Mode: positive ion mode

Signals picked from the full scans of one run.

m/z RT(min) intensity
174.970 7.69 9.1e0
100.068 7.69 6.1e0
188.434 7.69 3.0e0
183.932 7.70 1.3e1
306.904 7.70 1.2e1
110.977 7.70 1.1e1
245.900 7.72 1.2e1
119.965 7.74 1.6e1
265.873 7.74 1.1e1
155.982 7.74 6.1e0
117.938 7.75 1.6e1
111.977 7.75 1.4e1
149.029 7.75 6.1e0
100.336 7.75 5.1e0
124.966 7.77 1.4e1
196.005 7.77 6.1e0
156.999 7.80 1.6e1
108.522 7.80 1.1e1
267.908 7.82 1.7e1
158.012 7.82 1.3e1
252.874 7.82 9.1e0
101.075 7.82 6.1e0
101.103 7.82 4.1e0
153.968 7.86 1.8e1
126.976 7.86 1.4e1
102.512 7.86 1.2e1
176.970 7.86 9.1e0
105.967 7.86 3.0e0
185.994 7.87 1.3e1
100.936 7.87 4.1e0
116.959 7.91 9.3e0
182.977 7.94 1.9e1
179.001 7.94 1.5e1
128.044 7.94 8.1e0
185.998 7.96 1.3e1
147.965 7.97 9.3e0
108.916 7.97 7.2e0
111.524 7.99 1.0e1
112.524 7.99 7.1e0
106.911 7.99 6.1e0
113.021 8.01 7.8e0
100.244 8.01 5.1e0
110.960 8.01 5.1e0
155.008 8.03 1.0e1
153.136 8.04 9.1e0
300.869 8.04 8.1e0
102.017 8.04 8.1e0
159.974 8.06 1.3e1
284.919 8.06 9.1e0
263.900 8.06 6.1e0
135.981 8.08 1.7e1
109.520 8.08 7.1e0
241.899 8.11 1.2e1
252.865 8.11 9.1e0
301.865 8.11 6.1e0
147.941 8.13 1.7e1
313.923 8.14 1.5e1
281.067 8.14 1.1e1
114.081 8.14 6.1e0
298.100 8.14 6.1e0
195.927 8.14 5.9e0
111.526 8.16 4.7e0
179.081 8.18 9.1e0
155.978 8.18 8.1e0
153.968 8.20 1.5e1
189.933 8.20 1.3e1
437.797 8.20 4.1e0
108.523 8.23 1.4e1
128.038 8.23 7.1e0
250.872 8.25 9.1e0
108.520 8.26 1.3e1
297.100 8.28 1.7e1
153.136 8.30 8.6e0
111.973 8.30 8.1e0
178.999 8.32 1.8e1
202.433 8.32 6.1e0
158.012 8.33 1.1e1
155.013 8.33 9.1e0
147.947 8.35 1.8e1
189.938 8.35 1.5e1
229.205 8.35 9.1e0
185.993 8.35 9.1e0
126.973 8.37 1.1e1
229.214 8.37 1.0e1
211.941 8.37 7.1e0
106.913 8.38 5.1e0
149.941 8.42 1.1e1
128.041 8.42 1.0e1
181.934 8.43 1.9e1
245.888 8.43 1.6e1
224.000 8.43 9.1e0
100.839 8.43 3.0e0
100.299 8.45 3.0e0
158.012 8.47 1.5e1
267.911 8.47 1.3e1
284.927 8.47 1.1e1
109.517 8.49 3.0e0
182.970 8.50 1.9e1
112.961 8.52 1.8e1
153.967 8.52 1.6e1
293.895 8.52 8.1e0
295.904 8.54 1.0e1
111.525 8.54 1.0e1
252.872 8.54 8.1e0
146.965 8.54 6.9e0
480.750 8.54 4.1e0
208.955 8.55 6.1e0
101.105 8.55 6.1e0
179.005 8.57 1.5e1
260.893 8.57 9.1e0
116.973 8.59 1.6e1
211.439 8.59 8.1e0
100.091 8.59 5.2e0
124.965 8.60 1.5e1
211.938 8.62 6.1e0
255.870 8.62 5.1e0
185.936 8.64 1.9e1
298.867 8.64 1.0e1
155.015 8.64 7.8e0
100.241 8.64 4.1e0
121.960 8.64 4.1e0
181.934 8.66 1.9e1
185.993 8.66 1.4e1
245.897 8.66 1.0e1
313.919 8.66 9.1e0
155.980 8.66 8.1e0
149.036 8.66 6.1e0
179.000 8.67 1.9e1
119.966 8.67 1.3e1
103.969 8.67 1.0e1
250.878 8.67 7.1e0
221.101 8.67 6.1e0
101.074 8.69 7.1e0
158.014 8.71 1.6e1
159.974 8.71 1.3e1
106.916 8.71 6.6e0
108.520 8.72 1.5e1
171.155 8.72 7.1e0
102.015 8.72 6.1e0
109.974 8.74 1.2e1
110.977 8.76 1.1e1
174.966 8.76 1.0e1
109.520 8.79 7.1e0
149.031 8.81 5.5e0
119.967 8.83 1.6e1
262.898 8.83 5.1e0
330.883 8.83 4.1e0
254.887 8.84 7.1e0
253.916 8.84 4.1e0
109.970 8.86 1.6e1
291.905 8.86 1.1e1
153.136 8.86 8.1e0
102.020 8.86 5.1e0
185.998 8.88 1.0e1
100.962 8.89 1.6e1
181.937 8.89 1.6e1
189.938 8.89 1.3e1
301.868 8.89 7.1e0
119.964 8.91 1.8e1
142.972 8.91 9.1e0
112.522 8.91 6.3e0
153.971 8.94 1.2e1
211.435 8.94 8.1e0
144.970 8.94 7.1e0
149.034 8.94 6.1e0
106.915 8.94 3.0e0
109.975 8.96 1.1e1
174.968 8.96 8.1e0
171.157 8.96 5.0e0
183.933 8.98 1.2e1
131.984 9.00 5.1e0
135.976 9.01 1.7e1
153.966 9.06 1.6e1
415.662 9.06 1.5e1
159.976 9.06 1.4e1
158.010 9.06 1.1e1
153.134 9.06 1.0e1
118.965 9.06 9.1e0
128.041 9.06 8.1e0
179.997 9.06 3.0e0
268.142 9.08 1.3e1
487.277 9.08 1.2e1
186.001 9.08 1.1e1
197.002 9.08 1.0e1
298.100 9.08 6.1e0
129.058 9.08 5.1e0
493.127 9.10 1.2e1
110.984 9.10 1.1e1
185.931 9.11 1.9e1
116.977 9.11 1.2e1
181.937 9.13 1.6e1
101.076 9.13 1.6e1
124.965 9.13 1.4e1
163.088 9.13 1.0e1
391.306 9.17 1.7e1
147.073 9.17 1.6e1
158.016 9.17 1.0e1
157.005 9.18 1.1e1
111.524 9.18 1.0e1
356.125 9.20 1.5e1
